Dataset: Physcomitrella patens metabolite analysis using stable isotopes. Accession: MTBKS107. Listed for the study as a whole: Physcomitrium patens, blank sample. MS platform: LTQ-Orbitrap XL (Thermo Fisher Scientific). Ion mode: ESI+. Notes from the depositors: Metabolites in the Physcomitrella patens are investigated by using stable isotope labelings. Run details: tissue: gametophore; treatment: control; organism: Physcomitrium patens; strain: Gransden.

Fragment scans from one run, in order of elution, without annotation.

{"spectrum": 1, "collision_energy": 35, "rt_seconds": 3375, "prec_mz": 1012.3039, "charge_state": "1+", "MZ": [325.1210, 325.9587, 327.0971, 341.1751, 342.0425, 355.0595, 355.9001, 371.0099, 428.9523, 430.0753, 444.8916, 446.0581, 446.9241, 502.8654, 503.9763, 707.3445, 708.4966, 709.4757, 710.3815, 851.5431, 963.6099, 964.4836], "y": [30, 10, 15, 24, 15, 39, 17, 31, 39, 29, 22, 16, 10, 13, 23, 95, 53, 100, 21, 12, 16, 18]}

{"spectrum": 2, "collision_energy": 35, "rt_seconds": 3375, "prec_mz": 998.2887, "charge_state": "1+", "MZ": [281.2312, 354.9185, 437.4326, 502.8125, 529.6520, 576.8958, 632.5873, 685.6748, 687.6210, 689.0592, 707.3627, 791.1058, 812.5634, 835.8855, 875.0941, 897.3142, 923.3824, 930.7449, 948.8872, 962.2769, 979.5308, 980.5754], "y": [31, 59, 29, 43, 24, 37, 56, 60, 39, 24, 28, 32, 28, 29, 36, 29, 24, 49, 36, 100, 25, 37]}

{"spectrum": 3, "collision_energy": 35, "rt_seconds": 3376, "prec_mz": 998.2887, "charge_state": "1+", "MZ": [355.0363, 356.0684, 428.9442, 429.7521, 499.1856, 565.8500, 583.3210, 673.4128, 689.5461, 704.3882, 715.6835, 743.3645, 824.5629, 837.3546, 875.8562, 912.2659, 952.8389, 953.4919, 962.4030, 963.6429, 980.1564, 980.7988], "y": [31, 25, 42, 47, 25, 28, 21, 21, 24, 42, 38, 41, 37, 22, 46, 39, 38, 27, 50, 100, 30, 41]}

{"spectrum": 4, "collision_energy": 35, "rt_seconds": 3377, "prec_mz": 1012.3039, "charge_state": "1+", "MZ": [281.1482, 324.9456, 327.1442, 341.1005, 342.0299, 355.0730, 356.1292, 370.8815, 372.1385, 414.9352, 428.9858, 430.1018, 444.8716, 445.9841, 502.8081, 503.7030, 518.7966, 669.3154, 707.4581, 709.4420, 963.3475, 995.8062], "y": [10, 34, 14, 56, 10, 66, 16, 61, 10, 7, 100, 12, 40, 13, 58, 9, 11, 7, 40, 31, 8, 7]}

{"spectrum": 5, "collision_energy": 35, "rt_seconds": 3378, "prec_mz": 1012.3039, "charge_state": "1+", "MZ": [281.2015, 324.7625, 326.8752, 341.0403, 354.9124, 370.9980, 371.9618, 428.9296, 430.0769, 444.8429, 445.7407, 446.4292, 502.9291, 504.0561, 545.5042, 703.5300, 707.4806, 709.4819, 715.0981, 851.6782, 854.2195, 997.2032], "y": [5, 8, 8, 41, 27, 39, 11, 69, 17, 58, 7, 5, 51, 7, 8, 8, 100, 84, 6, 13, 5, 6]}

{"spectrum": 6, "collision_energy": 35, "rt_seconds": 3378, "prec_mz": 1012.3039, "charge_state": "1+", "MZ": [325.1070, 326.8866, 329.0454, 341.0359, 341.9888, 355.1229, 356.1973, 370.9623, 372.0639, 428.8860, 430.0455, 444.8571, 503.9487, 504.7965, 545.3817, 707.4989, 708.5668, 709.4103, 710.3804, 715.4449, 963.4293, 964.4717], "y": [11, 14, 8, 22, 10, 27, 12, 21, 9, 34, 21, 17, 23, 9, 9, 100, 24, 50, 14, 9, 20, 9]}

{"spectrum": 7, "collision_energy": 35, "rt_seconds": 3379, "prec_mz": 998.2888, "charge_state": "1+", "MZ": [281.0714, 412.8712, 445.1268, 502.8497, 577.0214, 621.4540, 627.4010, 648.4650, 687.5113, 688.5541, 689.5073, 705.4792, 713.6684, 772.8062, 806.3268, 872.9928, 883.8678, 885.5995, 895.8743, 902.9003, 937.6904, 948.7041], "y": [41, 33, 20, 35, 32, 51, 89, 41, 27, 51, 18, 24, 45, 100, 21, 35, 34, 42, 19, 27, 57, 29]}

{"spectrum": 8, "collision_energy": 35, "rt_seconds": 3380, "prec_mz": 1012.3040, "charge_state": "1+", "MZ": [281.1044, 325.0413, 327.1829, 341.0886, 342.1041, 354.9984, 356.0774, 370.3627, 371.0825, 428.9359, 430.0347, 444.8423, 445.9803, 502.8931, 503.9587, 668.7281, 707.3817, 709.3155, 927.4447, 962.1250, 992.7740, 995.7000], "y": [7, 35, 15, 51, 6, 58, 10, 7, 38, 100, 18, 47, 7, 47, 8, 8, 18, 29, 8, 11, 10, 7]}

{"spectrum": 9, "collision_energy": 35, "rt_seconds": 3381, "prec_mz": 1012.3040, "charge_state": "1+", "MZ": [325.0436, 327.0750, 341.0948, 342.1855, 355.1260, 356.0318, 371.0067, 372.1189, 414.9348, 429.0702, 430.0236, 444.8242, 502.8624, 504.0944, 653.6005, 707.3527, 707.9764, 709.5381, 962.5531, 963.7183, 981.2388, 996.4590], "y": [45, 12, 54, 10, 61, 19, 58, 19, 18, 80, 12, 41, 45, 9, 7, 100, 10, 82, 15, 16, 8, 9]}

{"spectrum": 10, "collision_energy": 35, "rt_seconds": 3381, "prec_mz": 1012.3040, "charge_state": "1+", "MZ": [324.8831, 326.1324, 326.9554, 341.0533, 355.1346, 356.0710, 370.9455, 372.0251, 372.9376, 429.0146, 430.1334, 431.1581, 444.8428, 445.9897, 503.1067, 503.9832, 707.3643, 708.3274, 709.3971, 710.4748, 963.2180, 964.1442], "y": [15, 13, 11, 15, 47, 12, 29, 14, 15, 41, 28, 10, 32, 17, 15, 30, 97, 43, 100, 29, 25, 20]}

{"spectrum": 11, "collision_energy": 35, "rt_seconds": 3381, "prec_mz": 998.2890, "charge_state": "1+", "MZ": [325.2223, 341.0981, 349.2349, 354.9910, 445.1855, 531.5177, 646.5027, 685.3586, 688.3352, 689.4810, 722.4844, 747.3758, 762.5071, 780.8608, 817.2583, 883.6921, 899.8889, 913.4724, 948.5272, 961.7327, 962.4456, 980.6385], "y": [61, 34, 65, 42, 41, 41, 72, 34, 34, 51, 41, 52, 36, 35, 33, 48, 33, 70, 55, 66, 80, 100]}

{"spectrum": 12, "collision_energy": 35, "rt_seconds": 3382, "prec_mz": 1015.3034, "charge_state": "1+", "MZ": [325.0953, 326.0713, 327.3413, 341.2611, 343.0294, 355.1376, 356.0065, 357.0724, 370.9678, 372.1011, 415.2575, 429.0038, 430.1492, 430.8888, 446.8368, 504.0706, 694.5552, 707.3998, 708.8876, 710.5839, 711.5743, 931.6571], "y": [31, 43, 28, 42, 32, 45, 24, 52, 58, 26, 40, 55, 73, 56, 25, 28, 23, 69, 100, 67, 42, 28]}

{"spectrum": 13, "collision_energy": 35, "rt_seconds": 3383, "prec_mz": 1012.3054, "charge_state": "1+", "MZ": [325.1389, 326.0061, 327.0943, 341.0264, 342.0729, 355.0276, 356.1122, 370.8976, 372.0247, 415.1417, 428.9370, 430.0880, 444.8589, 445.9120, 502.8411, 503.7332, 518.6169, 669.4778, 707.3248, 709.5758, 962.2292, 963.6694], "y": [48, 10, 9, 44, 13, 75, 12, 65, 7, 8, 100, 20, 46, 9, 50, 7, 6, 6, 18, 20, 6, 6]}

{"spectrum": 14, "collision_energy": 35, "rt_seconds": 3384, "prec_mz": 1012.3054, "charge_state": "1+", "MZ": [325.0264, 327.0931, 341.1324, 342.0000, 344.7083, 355.0929, 356.0449, 370.8615, 372.1146, 428.9479, 430.1577, 444.8485, 445.9009, 502.9326, 504.0245, 518.8465, 705.4264, 707.4280, 709.4020, 711.6782, 963.3369, 995.9833], "y": [47, 21, 79, 24, 13, 81, 25, 50, 17, 100, 30, 51, 13, 56, 44, 12, 25, 80, 51, 15, 29, 23]}

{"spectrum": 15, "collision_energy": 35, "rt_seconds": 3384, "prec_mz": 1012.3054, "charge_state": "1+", "MZ": [325.0204, 326.0288, 341.0813, 342.0855, 355.0994, 356.0478, 357.1103, 370.9405, 372.0091, 428.9651, 429.9277, 445.4396, 446.3214, 447.2566, 502.8833, 503.8496, 707.3458, 708.6373, 709.4893, 710.6218, 963.5475, 964.4908], "y": [35, 18, 49, 19, 65, 32, 31, 37, 16, 66, 59, 27, 28, 14, 21, 14, 96, 31, 100, 14, 50, 33]}

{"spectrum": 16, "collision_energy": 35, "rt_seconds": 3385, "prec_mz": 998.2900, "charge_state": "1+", "MZ": [341.1806, 371.2095, 391.2799, 428.9130, 433.3741, 488.9079, 599.2544, 640.8043, 675.3408, 687.6691, 703.3912, 729.4968, 755.9222, 876.6444, 885.9264, 895.1310, 928.8103, 930.3488, 939.2493, 940.1470, 962.3171, 980.0249], "y": [99, 25, 43, 60, 22, 22, 26, 35, 70, 21, 22, 24, 28, 30, 29, 26, 100, 20, 53, 64, 45, 50]}

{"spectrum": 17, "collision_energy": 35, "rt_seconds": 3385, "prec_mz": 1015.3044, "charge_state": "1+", "MZ": [326.2170, 341.0818, 342.0483, 342.9534, 355.1682, 356.0317, 356.9507, 370.7827, 372.9557, 428.9592, 430.1501, 430.9912, 444.7290, 445.8824, 448.0284, 502.7965, 503.8604, 504.7194, 707.5057, 708.4069, 709.3607, 710.5056], "y": [47, 36, 32, 30, 41, 36, 54, 59, 39, 50, 65, 83, 45, 36, 31, 29, 57, 50, 70, 100, 56, 55]}

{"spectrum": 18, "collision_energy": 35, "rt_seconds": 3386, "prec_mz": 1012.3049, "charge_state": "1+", "MZ": [281.0414, 325.0665, 326.2684, 327.1071, 341.0490, 341.9771, 355.1125, 356.1055, 370.8750, 371.9996, 415.1699, 429.0074, 430.0672, 444.9293, 502.7313, 503.8228, 518.7167, 707.4932, 709.4764, 827.1421, 939.8501, 962.1975], "y": [14, 38, 8, 11, 62, 12, 59, 8, 67, 9, 7, 100, 13, 46, 33, 13, 9, 17, 20, 5, 7, 5]}

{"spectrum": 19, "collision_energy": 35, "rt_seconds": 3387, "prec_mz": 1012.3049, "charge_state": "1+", "MZ": [325.0075, 327.1612, 341.1550, 342.1453, 355.0441, 356.2562, 358.8911, 370.9582, 372.0142, 429.0229, 430.0520, 444.8184, 502.8734, 503.9738, 518.7692, 679.7903, 707.4349, 709.3491, 861.8574, 962.7781, 963.5912, 994.7417], "y": [53, 9, 41, 10, 64, 15, 7, 46, 12, 100, 28, 37, 57, 30, 16, 10, 72, 36, 9, 42, 35, 9]}

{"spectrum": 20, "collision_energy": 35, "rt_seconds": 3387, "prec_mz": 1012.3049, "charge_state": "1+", "MZ": [324.9663, 341.0153, 342.1359, 355.1295, 355.9721, 370.9670, 428.8918, 430.1284, 445.0139, 445.9310, 502.8007, 503.7667, 545.2911, 705.6432, 707.4778, 708.4141, 709.3680, 710.5206, 851.3613, 962.4604, 963.5518, 964.5894], "y": [49, 42, 25, 57, 25, 43, 64, 55, 23, 20, 50, 29, 18, 14, 67, 32, 100, 15, 17, 13, 32, 36]}

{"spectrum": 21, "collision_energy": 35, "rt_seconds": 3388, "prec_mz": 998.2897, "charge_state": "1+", "MZ": [324.8141, 341.0471, 376.3943, 483.0526, 502.6522, 522.4633, 603.5115, 641.5054, 663.5175, 701.4733, 714.5500, 715.7951, 767.4247, 795.0889, 829.8857, 853.0763, 870.5327, 909.8107, 913.7115, 938.8109, 962.3569, 962.9598], "y": [20, 23, 27, 28, 24, 26, 27, 28, 23, 19, 70, 29, 27, 29, 25, 26, 39, 74, 25, 35, 100, 27]}

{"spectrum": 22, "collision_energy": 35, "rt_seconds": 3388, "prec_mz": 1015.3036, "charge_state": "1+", "MZ": [282.0209, 326.0348, 340.9748, 343.1412, 355.3117, 370.9412, 373.0208, 428.9480, 430.0532, 430.8947, 432.0315, 444.9583, 446.8326, 504.3575, 707.4699, 708.3401, 709.4506, 710.5052, 904.5850, 964.3386, 965.3232, 997.4478], "y": [23, 23, 39, 34, 40, 58, 39, 58, 34, 37, 24, 26, 25, 30, 79, 100, 39, 100, 24, 51, 56, 29]}

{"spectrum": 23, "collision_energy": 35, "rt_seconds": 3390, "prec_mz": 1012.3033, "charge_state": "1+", "MZ": [281.0766, 325.0993, 326.1297, 326.9558, 340.9835, 342.1704, 355.0928, 356.0040, 370.8860, 372.0980, 415.1086, 428.8906, 430.0526, 444.8723, 445.9656, 502.8662, 503.9026, 707.4487, 709.5065, 962.3885, 963.6348, 975.7146], "y": [19, 44, 18, 17, 72, 13, 86, 16, 56, 9, 9, 100, 20, 34, 8, 50, 12, 23, 22, 9, 10, 8]}

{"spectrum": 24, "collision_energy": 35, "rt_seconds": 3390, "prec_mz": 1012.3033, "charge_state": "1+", "MZ": [281.0724, 324.9843, 326.1404, 327.0374, 341.1324, 342.0999, 355.0449, 356.1316, 370.8954, 371.8973, 415.0596, 429.0284, 430.0486, 445.2144, 445.9338, 502.8702, 503.9534, 545.4841, 707.3722, 709.4335, 961.9114, 963.0485], "y": [11, 25, 15, 10, 33, 15, 38, 21, 44, 28, 13, 100, 17, 14, 11, 27, 20, 9, 47, 64, 9, 48]}

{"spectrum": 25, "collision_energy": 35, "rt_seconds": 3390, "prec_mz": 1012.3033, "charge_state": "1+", "MZ": [325.0424, 327.0528, 341.0256, 342.0462, 355.0615, 355.9330, 357.0451, 370.9206, 372.0124, 415.0223, 428.9438, 429.9214, 431.0333, 444.9937, 445.9376, 502.8538, 503.9393, 707.3356, 708.3611, 709.4457, 710.4550, 963.8257], "y": [31, 41, 38, 29, 51, 33, 16, 48, 23, 16, 59, 45, 22, 49, 19, 40, 31, 54, 25, 100, 26, 64]}

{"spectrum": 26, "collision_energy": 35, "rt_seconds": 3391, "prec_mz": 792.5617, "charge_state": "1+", "MZ": [252.0564, 269.1120, 281.0522, 309.3571, 371.0355, 371.9929, 373.0059, 392.3790, 428.8457, 442.2553, 491.3020, 495.5196, 509.3909, 511.3940, 613.4138, 647.6235, 661.6838, 717.4045, 721.2104, 761.7556, 773.6544, 775.0510], "y": [34, 36, 55, 100, 67, 29, 35, 37, 61, 46, 50, 34, 33, 44, 52, 30, 41, 61, 36, 55, 41, 36]}

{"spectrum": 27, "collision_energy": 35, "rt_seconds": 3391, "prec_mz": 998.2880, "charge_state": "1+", "MZ": [370.1162, 371.1744, 428.7141, 435.6884, 490.8956, 574.2844, 636.8987, 643.2970, 677.5140, 687.0070, 687.6556, 703.2142, 706.5903, 715.5052, 741.5836, 754.9769, 883.6052, 913.5854, 939.4941, 953.5974, 961.8027, 962.4536], "y": [29, 34, 92, 74, 38, 29, 77, 45, 29, 94, 57, 46, 34, 33, 100, 63, 66, 43, 84, 59, 96, 98]}

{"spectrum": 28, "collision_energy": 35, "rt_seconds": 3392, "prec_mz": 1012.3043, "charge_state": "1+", "MZ": [281.1206, 325.0628, 326.0360, 327.1438, 341.1713, 355.0460, 356.0979, 370.9456, 372.0575, 415.0643, 429.0106, 430.0410, 444.8997, 445.9793, 502.7844, 503.9911, 518.7859, 707.4161, 709.4554, 963.2573, 992.4054, 993.6003], "y": [17, 51, 8, 9, 72, 76, 15, 48, 12, 15, 100, 20, 46, 10, 85, 15, 8, 20, 18, 11, 6, 7]}

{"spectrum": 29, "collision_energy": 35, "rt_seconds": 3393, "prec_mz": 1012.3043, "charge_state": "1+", "MZ": [281.1174, 325.1504, 326.1900, 327.0442, 341.0412, 355.0639, 356.1110, 370.9186, 428.8604, 429.9637, 444.9776, 446.0347, 503.0398, 503.9700, 545.5749, 702.3386, 705.0436, 707.3671, 709.3832, 962.5331, 963.4402, 994.9340], "y": [20, 43, 24, 30, 61, 50, 25, 61, 100, 33, 40, 15, 47, 23, 27, 16, 18, 78, 88, 15, 18, 14]}

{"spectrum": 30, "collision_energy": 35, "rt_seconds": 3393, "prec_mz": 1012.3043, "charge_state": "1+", "MZ": [325.0584, 326.0242, 327.0988, 341.1821, 342.0410, 354.9836, 370.7873, 371.7899, 428.8492, 430.0172, 431.0734, 445.0213, 446.0350, 503.4254, 504.0935, 707.3910, 708.4744, 709.4851, 710.5573, 962.9768, 963.8665, 964.9178], "y": [26, 17, 29, 43, 35, 57, 28, 21, 59, 65, 21, 39, 22, 20, 40, 72, 43, 100, 48, 23, 55, 18]}

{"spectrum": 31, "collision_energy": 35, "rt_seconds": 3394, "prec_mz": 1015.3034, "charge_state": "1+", "MZ": [327.1009, 341.1247, 355.0370, 356.2574, 356.9647, 370.7940, 372.9637, 429.0486, 429.9766, 431.1165, 444.9508, 447.0059, 502.8717, 503.7380, 504.7273, 681.2695, 708.2458, 710.6216, 711.4644, 733.8340, 964.8495, 987.7485], "y": [34, 43, 42, 36, 38, 65, 81, 69, 87, 99, 32, 36, 55, 50, 34, 35, 60, 81, 35, 53, 100, 33]}

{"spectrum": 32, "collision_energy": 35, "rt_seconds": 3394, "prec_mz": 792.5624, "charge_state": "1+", "MZ": [250.8843, 252.0899, 267.2875, 309.3840, 342.9976, 355.2365, 357.2498, 373.0052, 428.9251, 429.8909, 430.7777, 475.4156, 491.1489, 495.4560, 502.6926, 713.5411, 718.4531, 725.2062, 733.1537, 757.6141, 760.9420, 774.7500], "y": [49, 47, 61, 58, 93, 100, 30, 27, 54, 85, 55, 28, 74, 32, 24, 45, 34, 48, 46, 28, 29, 76]}

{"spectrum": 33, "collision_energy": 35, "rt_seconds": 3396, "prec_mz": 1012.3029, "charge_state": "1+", "MZ": [281.1255, 325.1169, 326.1122, 327.0520, 341.0013, 342.1402, 355.0478, 356.0671, 370.8228, 371.9514, 414.9402, 428.9704, 429.9882, 430.9323, 444.9099, 445.9351, 502.8809, 503.9297, 518.8137, 707.4453, 709.3629, 962.5532], "y": [12, 36, 10, 20, 62, 16, 77, 15, 59, 11, 10, 100, 32, 10, 41, 19, 53, 21, 13, 9, 13, 13]}

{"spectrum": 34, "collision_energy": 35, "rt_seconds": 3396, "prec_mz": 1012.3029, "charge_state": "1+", "MZ": [281.0405, 325.0456, 326.9641, 341.1106, 354.9891, 358.8280, 370.8980, 429.0385, 444.8623, 502.8283, 575.8005, 641.3683, 667.7835, 669.6269, 687.0935, 699.5264, 713.4919, 755.5610, 908.7563, 962.2893, 962.9773, 993.8398], "y": [10, 23, 14, 61, 76, 7, 47, 100, 12, 53, 10, 10, 10, 12, 8, 8, 7, 17, 8, 51, 18, 15]}

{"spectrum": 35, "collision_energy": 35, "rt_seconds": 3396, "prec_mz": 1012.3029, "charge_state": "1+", "MZ": [283.2002, 325.0583, 341.1372, 342.1128, 354.9920, 356.2023, 357.0538, 370.9371, 371.9916, 428.9510, 430.1349, 431.0634, 445.0419, 502.8444, 503.8170, 707.3959, 709.4672, 710.5261, 711.3577, 962.6904, 963.9778, 964.6731], "y": [19, 27, 53, 29, 39, 26, 22, 36, 17, 67, 48, 34, 34, 38, 64, 58, 100, 24, 22, 22, 42, 23]}

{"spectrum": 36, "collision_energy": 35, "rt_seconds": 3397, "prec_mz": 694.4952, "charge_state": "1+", "MZ": [607.2877, 663.2213], "y": [6, 100]}

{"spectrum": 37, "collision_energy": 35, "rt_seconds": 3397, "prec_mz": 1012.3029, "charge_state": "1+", "MZ": [325.0416, 327.0321, 340.8320, 342.0463, 355.0912, 356.0317, 356.9918, 370.8799, 372.0964, 373.0901, 429.0336, 430.0509, 444.8880, 445.9662, 504.4283, 705.3230, 707.3778, 710.4640, 964.5017, 965.4998, 987.8492, 996.6764], "y": [34, 45, 36, 60, 83, 31, 74, 82, 63, 55, 90, 81, 56, 36, 38, 32, 39, 100, 37, 59, 30, 31]}

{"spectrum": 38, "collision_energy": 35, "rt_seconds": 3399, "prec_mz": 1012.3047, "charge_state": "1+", "MZ": [281.1232, 325.1392, 325.9582, 327.0826, 340.9754, 342.0348, 355.0955, 356.1083, 370.8395, 371.9688, 415.1904, 429.0107, 430.0042, 444.8704, 445.9159, 502.7470, 503.9285, 518.8794, 707.4110, 709.5757, 962.4843, 992.6500], "y": [20, 52, 9, 19, 79, 11, 100, 22, 48, 11, 18, 94, 17, 51, 10, 52, 17, 9, 8, 11, 11, 8]}

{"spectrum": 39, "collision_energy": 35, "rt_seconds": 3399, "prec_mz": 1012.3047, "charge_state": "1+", "MZ": [281.1130, 296.8859, 324.9355, 327.0180, 340.9937, 342.0394, 355.0298, 370.9959, 414.8784, 428.9674, 430.0266, 444.8419, 502.8241, 503.8524, 518.8048, 707.4313, 708.7805, 709.6403, 929.6680, 962.1854, 963.2371, 963.8784], "y": [14, 6, 26, 18, 58, 8, 76, 32, 6, 100, 11, 46, 48, 11, 12, 39, 16, 32, 8, 45, 28, 7]}

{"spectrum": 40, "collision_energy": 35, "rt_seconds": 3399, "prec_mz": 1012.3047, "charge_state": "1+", "MZ": [325.0956, 341.0287, 342.0153, 355.0086, 355.9914, 370.8928, 372.0162, 428.9690, 430.1905, 444.8705, 445.7987, 502.7147, 503.8757, 520.1250, 705.3492, 707.2206, 708.2886, 709.3940, 710.2618, 963.1448, 963.7570, 964.4344], "y": [43, 61, 30, 78, 38, 80, 23, 78, 47, 34, 30, 53, 50, 17, 22, 52, 29, 100, 18, 29, 28, 26]}

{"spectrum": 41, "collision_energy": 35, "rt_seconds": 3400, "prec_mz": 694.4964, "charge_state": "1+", "MZ": [607.2481, 663.2548], "y": [5, 100]}

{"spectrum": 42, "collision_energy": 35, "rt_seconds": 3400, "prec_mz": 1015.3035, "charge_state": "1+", "MZ": [325.0738, 327.1371, 341.1128, 342.1302, 343.2448, 355.1143, 357.0525, 357.8715, 371.1478, 429.0915, 430.1847, 430.9692, 444.8427, 445.7134, 503.0142, 503.8866, 504.7634, 707.3949, 709.5217, 710.5684, 964.8135, 965.7551], "y": [43, 31, 77, 62, 36, 62, 32, 40, 59, 100, 47, 62, 36, 40, 29, 39, 45, 32, 70, 65, 34, 31]}

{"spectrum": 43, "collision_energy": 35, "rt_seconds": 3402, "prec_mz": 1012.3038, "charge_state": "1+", "MZ": [281.1491, 324.9825, 327.0956, 340.9851, 342.0858, 355.0294, 356.0312, 370.8937, 372.0207, 428.9114, 430.0709, 444.9800, 445.8801, 502.7461, 503.8472, 518.9700, 707.4708, 709.3242, 925.6998, 961.9303, 962.7533, 995.3501], "y": [13, 43, 17, 66, 14, 94, 11, 52, 20, 100, 23, 50, 9, 59, 15, 7, 14, 14, 11, 9, 7, 7]}

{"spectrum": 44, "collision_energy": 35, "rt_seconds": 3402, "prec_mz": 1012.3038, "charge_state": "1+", "MZ": [325.3578, 326.0573, 327.0342, 341.0295, 355.0514, 356.2233, 370.8748, 414.7847, 428.9804, 429.9929, 444.4221, 445.1390, 446.0171, 502.9443, 503.6113, 519.9642, 547.2851, 705.3492, 707.6393, 709.4002, 962.7026, 963.7006], "y": [26, 38, 22, 75, 82, 23, 65, 25, 100, 44, 24, 39, 19, 62, 24, 19, 20, 16, 23, 71, 89, 57]}

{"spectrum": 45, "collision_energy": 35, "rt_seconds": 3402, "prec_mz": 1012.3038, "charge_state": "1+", "MZ": [325.1223, 327.0436, 341.0998, 342.1244, 355.0659, 371.0941, 429.0775, 430.0348, 430.8818, 444.4839, 445.8835, 446.9077, 503.0836, 503.9109, 705.5641, 707.3656, 708.6495, 709.4716, 710.5787, 911.9917, 963.3455, 964.2605], "y": [61, 37, 34, 30, 44, 84, 100, 56, 30, 28, 25, 24, 44, 37, 26, 81, 30, 73, 21, 25, 31, 25]}

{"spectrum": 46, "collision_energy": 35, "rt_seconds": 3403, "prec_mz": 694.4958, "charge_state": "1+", "MZ": [607.3221, 663.2479], "y": [5, 100]}

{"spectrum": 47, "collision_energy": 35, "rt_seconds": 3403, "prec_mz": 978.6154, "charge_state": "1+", "MZ": [391.4070, 611.6678, 621.6122, 637.4179, 649.5373, 650.7056, 653.3736, 667.6249, 682.3424, 683.3394, 684.5389, 685.7192, 701.0900, 705.5843, 789.0609, 823.4783, 847.8267, 868.0344, 907.5959, 908.5995, 931.3546, 946.9691], "y": [35, 11, 13, 14, 38, 10, 12, 10, 33, 100, 72, 36, 11, 9, 15, 17, 16, 10, 12, 22, 13, 12]}

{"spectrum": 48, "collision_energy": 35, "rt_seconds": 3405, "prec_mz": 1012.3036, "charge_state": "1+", "MZ": [281.1624, 325.0440, 325.9600, 327.1157, 341.0409, 354.9848, 356.0726, 370.9898, 371.8779, 414.8259, 428.9294, 430.0116, 444.4150, 445.0622, 502.8994, 503.9205, 518.9006, 707.4596, 709.5017, 740.7336, 925.3817, 962.3651], "y": [7, 44, 6, 22, 58, 62, 14, 35, 6, 7, 100, 21, 8, 49, 55, 8, 9, 12, 20, 4, 5, 8]}

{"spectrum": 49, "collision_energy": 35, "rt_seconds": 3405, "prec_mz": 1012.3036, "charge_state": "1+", "MZ": [281.1668, 324.9307, 327.0822, 341.0692, 355.0707, 356.0305, 358.1899, 371.0015, 372.0508, 428.9828, 430.0511, 444.8865, 445.9939, 502.8256, 503.9447, 593.5662, 705.3029, 707.4135, 709.5017, 961.7910, 962.7457, 963.6511], "y": [9, 24, 16, 44, 47, 33, 11, 24, 15, 100, 21, 48, 16, 36, 9, 9, 10, 28, 56, 16, 28, 23]}

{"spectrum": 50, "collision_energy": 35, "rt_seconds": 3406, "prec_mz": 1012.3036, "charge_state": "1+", "MZ": [325.0400, 326.1394, 326.9890, 341.2056, 343.0039, 354.8759, 356.0458, 357.0817, 371.0096, 429.0931, 430.1147, 431.1701, 444.7012, 445.9668, 502.8027, 503.8871, 707.1760, 709.4045, 929.4352, 963.7050, 964.6903, 996.4143], "y": [39, 26, 45, 41, 30, 68, 38, 31, 61, 100, 92, 35, 42, 49, 40, 53, 26, 84, 26, 96, 38, 34]}

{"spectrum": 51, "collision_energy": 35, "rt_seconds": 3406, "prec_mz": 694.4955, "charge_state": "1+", "MZ": [607.1588, 663.2871], "y": [5, 100]}

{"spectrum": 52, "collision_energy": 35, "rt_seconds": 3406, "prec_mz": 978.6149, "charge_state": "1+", "MZ": [365.0890, 477.3771, 545.4026, 547.4517, 637.4125, 648.9142, 649.5616, 650.6149, 655.4550, 668.7902, 669.6635, 682.2704, 683.5552, 696.8748, 772.4988, 831.4038, 840.5955, 851.5033, 907.3818, 915.5713, 919.5417, 942.5346], "y": [7, 3, 4, 8, 6, 7, 13, 13, 13, 10, 6, 13, 100, 5, 5, 6, 4, 10, 6, 5, 3, 7]}

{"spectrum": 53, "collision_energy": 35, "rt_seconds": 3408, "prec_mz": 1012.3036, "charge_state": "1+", "MZ": [281.0779, 324.9471, 326.2853, 327.1494, 341.0696, 342.1658, 355.0753, 355.9979, 370.2215, 370.8334, 371.8416, 415.0175, 428.9438, 429.9628, 444.9263, 445.6689, 502.8699, 503.7571, 518.5948, 709.2665, 962.7957, 993.6121], "y": [15, 57, 9, 19, 89, 14, 67, 14, 9, 50, 9, 9, 100, 22, 39, 11, 61, 18, 10, 13, 13, 14]}

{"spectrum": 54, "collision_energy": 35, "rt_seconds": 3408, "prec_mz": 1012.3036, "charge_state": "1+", "MZ": [325.9929, 332.8677, 341.1951, 355.1766, 370.9515, 414.8636, 428.7606, 430.0617, 445.0649, 502.7052, 707.2408, 708.7206, 709.4999, 887.7010, 927.9113, 942.7023, 952.8048, 962.3251, 963.1085, 963.7531, 966.6116, 995.7236], "y": [25, 28, 88, 100, 51, 20, 88, 30, 83, 47, 62, 30, 78, 20, 28, 30, 23, 51, 46, 37, 25, 37]}

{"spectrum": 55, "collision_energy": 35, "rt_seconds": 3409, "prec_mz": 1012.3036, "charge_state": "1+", "MZ": [327.0802, 341.1050, 342.3434, 355.0589, 356.0758, 370.8191, 371.7322, 428.9183, 430.0103, 430.9600, 445.8918, 446.8918, 503.0253, 503.9679, 706.5906, 707.5021, 709.4453, 710.4395, 963.4839, 964.4861, 995.4583, 996.5057], "y": [26, 67, 31, 35, 30, 64, 50, 89, 53, 29, 67, 44, 25, 69, 30, 76, 100, 58, 61, 48, 33, 21]}

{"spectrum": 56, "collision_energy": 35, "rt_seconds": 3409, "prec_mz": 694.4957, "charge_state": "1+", "MZ": [607.4459, 662.7881, 663.4019], "y": [6, 13, 100]}

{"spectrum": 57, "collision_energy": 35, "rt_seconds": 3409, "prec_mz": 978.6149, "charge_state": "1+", "MZ": [379.1904, 515.9418, 542.4001, 595.3632, 623.7346, 634.0587, 696.4395, 739.7613, 748.6683, 780.5385, 807.6971, 828.2164, 829.9449, 885.8519, 889.9877, 895.9479, 910.3461, 923.5510, 931.8201, 932.6698, 954.2501, 960.1646], "y": [26, 17, 20, 28, 24, 30, 32, 59, 24, 23, 25, 24, 47, 27, 30, 28, 52, 28, 100, 19, 19, 56]}

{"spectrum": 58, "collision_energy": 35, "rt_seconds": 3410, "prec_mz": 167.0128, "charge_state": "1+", "MZ": [126.1149, 146.3394], "y": [100, 5]}

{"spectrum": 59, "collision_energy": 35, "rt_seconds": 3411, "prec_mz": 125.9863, "MZ": [85.0744, 105.5097], "y": [100, 2]}

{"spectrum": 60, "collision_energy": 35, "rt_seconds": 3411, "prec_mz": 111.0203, "MZ": [96.9655, 101.9139, 107.9222], "y": [47, 20, 100]}

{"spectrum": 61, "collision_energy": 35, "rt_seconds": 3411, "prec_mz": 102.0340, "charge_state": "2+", "MZ": [81.6722, 90.3162], "y": [100, 23]}

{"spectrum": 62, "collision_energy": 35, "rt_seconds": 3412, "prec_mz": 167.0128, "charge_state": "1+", "MZ": [126.0034], "y": [100]}

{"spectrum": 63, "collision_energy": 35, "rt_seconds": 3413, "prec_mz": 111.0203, "MZ": [88.0080, 90.1117], "y": [6, 100]}
